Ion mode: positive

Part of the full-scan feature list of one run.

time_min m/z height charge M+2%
15.04 550.534 6.2e1 - -
15.04 622.629 4.5e1 - -
15.04 527.234 2.2e1 - -
15.04 147.956 1.6e1 - -
15.04 568.464 1.3e1 - -
15.04 671.611 1.2e1 - -
15.05 620.603 5.0e1 - -
15.05 518.467 4.1e1 - -
15.05 652.654 3.3e1 - -
15.05 506.245 3.1e1 - -
15.05 504.455 2.6e1 - -
15.05 553.555 2.6e1 - -
15.05 668.603 1.8e1 - -
15.06 552.545 6.6e1 - -
15.06 145.958 5.6e1 - -
15.06 245.882 3.7e1 - -
15.06 595.589 3.5e1 - -
15.06 547.496 2.6e1 - -
15.06 466.434 2.5e1 - -
15.06 519.460 1.9e1 - -
15.06 178.993 1.8e1 - -
15.06 136.023 1.1e1 - -
15.07 563.531 3.4e1 - -
15.07 656.606 3.0e1 - -
15.07 483.469 2.1e1 - -
15.07 531.481 1.0e1 - -
15.08 636.644 5.0e1 - -
15.08 648.641 5.0e1 - -
15.08 582.586 4.4e1 - -
15.08 646.624 3.6e1 - -
15.08 470.468 3.4e1 - -
15.08 674.655 2.7e1 - -
15.08 581.589 2.6e1 - -
15.08 466.262 1.8e1 - -
15.08 244.886 1.5e1 - -
15.09 313.275 3.6e1 - -
15.09 567.558 3.3e1 - -
15.09 114.014 2.8e1 - -
15.09 555.552 2.5e1 - -
15.09 156.994 2.4e1 - -
15.09 146.983 2.2e1 - -
15.09 712.666 2.1e1 - -
15.09 665.673 1.5e1 - -
15.09 103.956 1.5e1 - -
15.09 718.711 1.2e1 - -
15.09 522.498 7.1e1 - -
15.09 223.989 6.7e1 - -
15.09 494.467 6.2e1 1 -
15.09 526.530 5.3e1 - -
15.09 101.508 4.8e1 - -
15.09 645.616 2.3e1 - -
15.09 157.080 2.3e1 - -
15.09 478.435 2.3e1 - -
15.09 603.399 1.5e1 - -
15.10 510.501 6.8e1 - -
15.10 608.601 6.1e1 - -
15.10 580.576 6.0e1 - -
15.10 590.560 5.6e1 - -
15.10 604.573 5.4e1 - -
15.10 554.568 4.3e1 - -
15.10 468.451 3.3e1 - -
15.10 561.522 3.1e1 - -
15.10 649.635 2.8e1 - -
15.10 497.489 2.6e1 - -
15.10 702.670 2.6e1 - -
15.10 341.898 1.0e1 - -
15.11 115.965 5.8e1 - -
15.11 588.541 4.9e1 - -
15.11 513.509 2.7e1 - -
15.11 603.544 2.4e1 - -
15.11 647.636 2.0e1 - -
15.11 659.621 1.9e1 - -
15.11 499.501 1.5e1 - -
15.12 539.189 2.5e1 - -
15.12 508.271 2.0e1 - -
15.12 542.457 1.4e1 - -
15.12 491.434 1.1e1 - -
15.13 592.576 5.9e1 - -
15.13 165.992 4.4e1 - -
15.13 600.548 3.6e1 - -
15.13 609.607 3.0e1 - -
15.13 527.232 2.6e1 - -
15.13 481.456 1.8e1 - -
15.13 615.559 1.5e1 - -
15.14 145.956 6.4e1 - -
15.14 144.982 6.1e1 - -
15.14 110.018 3.9e1 - -
15.14 492.463 3.4e1 - -
15.15 165.989 4.9e1 - -
15.15 470.475 2.5e1 - -
15.15 137.966 2.0e1 - -
15.15 553.545 3.4e1 - -
15.15 630.586 3.3e1 - -
15.15 672.639 2.9e1 - -
15.15 519.471 2.1e1 - -
15.15 471.469 1.4e1 - -
15.16 594.594 6.0e1 - -
15.16 142.990 5.1e1 - -
15.16 572.527 3.3e1 - -
15.16 638.653 3.3e1 - -
15.16 539.532 3.2e1 - -
15.16 670.629 2.7e1 - -
15.16 504.447 2.7e1 - -
15.16 589.543 2.5e1 - -
15.16 517.460 1.4e1 - -
15.17 496.487 7.0e1 - -
15.17 484.490 3.8e1 - -
15.17 607.591 3.5e1 - -
15.17 676.653 3.0e1 - -
15.17 570.592 2.6e1 - -
15.17 625.652 2.3e1 - -
15.17 113.964 1.9e1 - -
15.17 732.725 1.6e1 - -
15.17 448.263 1.4e1 - -
15.17 111.278 1.1e1 - -
15.18 186.979 6.5e1 - -
15.18 532.482 4.9e1 1 -
15.18 138.978 4.8e1 - -
15.18 506.255 4.3e1 - -
15.18 644.609 3.9e1 - -
15.18 480.460 3.9e1 - -
15.18 549.527 3.7e1 - -
15.18 579.558 3.6e1 - -
15.18 537.517 2.9e1 - -
15.18 661.643 2.6e1 - -
15.18 599.534 2.0e1 - -
15.18 703.677 1.3e1 - -
15.18 101.965 1.3e1 - -
15.19 630.600 4.3e1 - -
15.19 616.574 4.2e1 - -
15.19 607.605 3.2e1 - -
15.19 483.477 1.9e1 - -
15.20 576.544 7.4e1 - -
15.20 494.472 6.8e1 - -
15.20 369.300 4.4e1 - -
15.20 678.667 3.0e1 - -
15.20 667.653 1.6e1 - -
15.20 172.987 1.1e1 - -
15.20 568.579 5.9e1 - -
15.20 527.228 3.1e1 - -
15.20 642.589 3.1e1 - -
15.20 114.016 2.8e1 - -
15.20 615.572 2.3e1 - -
15.20 494.810 1.9e1 - -
15.20 587.526 1.9e1 - -
15.20 124.963 1.7e1 - -
15.20 113.514 1.2e1 - -
15.20 472.362 1.2e1 - -
15.20 734.747 1.0e1 - -
15.21 515.361 4.1e1 - -
15.21 638.664 3.8e1 - -
15.21 612.636 3.0e1 - -
15.21 575.527 2.9e1 - -
15.21 573.513 2.0e1 - -
15.21 224.995 1.5e1 - -
15.21 655.588 1.4e1 - -
15.22 243.887 7.2e1 - -
15.22 472.485 1.5e1 - -
15.23 509.482 3.8e1 - -
15.23 558.502 3.6e1 - -
15.23 591.570 3.5e1 - -
15.23 619.604 3.1e1 - -
15.23 659.626 2.7e1 - -
15.23 675.654 1.9e1 - -
15.23 499.511 1.8e1 - -
15.23 752.709 1.3e1 - -
15.24 525.528 4.2e1 - -
15.24 567.569 3.6e1 - -
15.24 617.580 2.4e1 - -
15.24 226.953 1.5e1 - -
15.25 507.266 7.3e1 - -
15.25 542.561 3.5e1 - -
15.25 456.458 3.4e1 - -
15.25 692.710 2.3e1 - -
15.25 442.439 2.2e1 - -
15.25 444.450 1.3e1 - -
15.25 508.482 7.5e1 - -
15.25 496.479 6.3e1 - -
15.25 223.988 6.2e1 - -
15.25 465.257 4.3e1 - -
15.25 575.536 3.6e1 - -
15.25 504.454 3.5e1 - -
15.25 114.018 2.7e1 - -
15.25 527.530 2.6e1 - -
15.25 143.069 1.8e1 - -
15.26 369.292 5.2e1 - -
15.26 101.010 4.3e1 - -
15.26 614.564 3.5e1 - -
15.26 245.882 3.0e1 - -
15.26 570.584 2.5e1 - -
15.26 569.584 2.4e1 - -
15.26 454.444 2.0e1 - -
15.27 576.553 7.3e1 1 -
15.27 100.012 6.6e1 - -
15.27 630.590 5.3e1 - -
15.27 556.568 2.9e1 - -
15.27 481.461 2.0e1 - -
15.27 124.967 1.9e1 - -
15.27 113.967 1.8e1 - -
15.27 486.502 1.5e1 - -
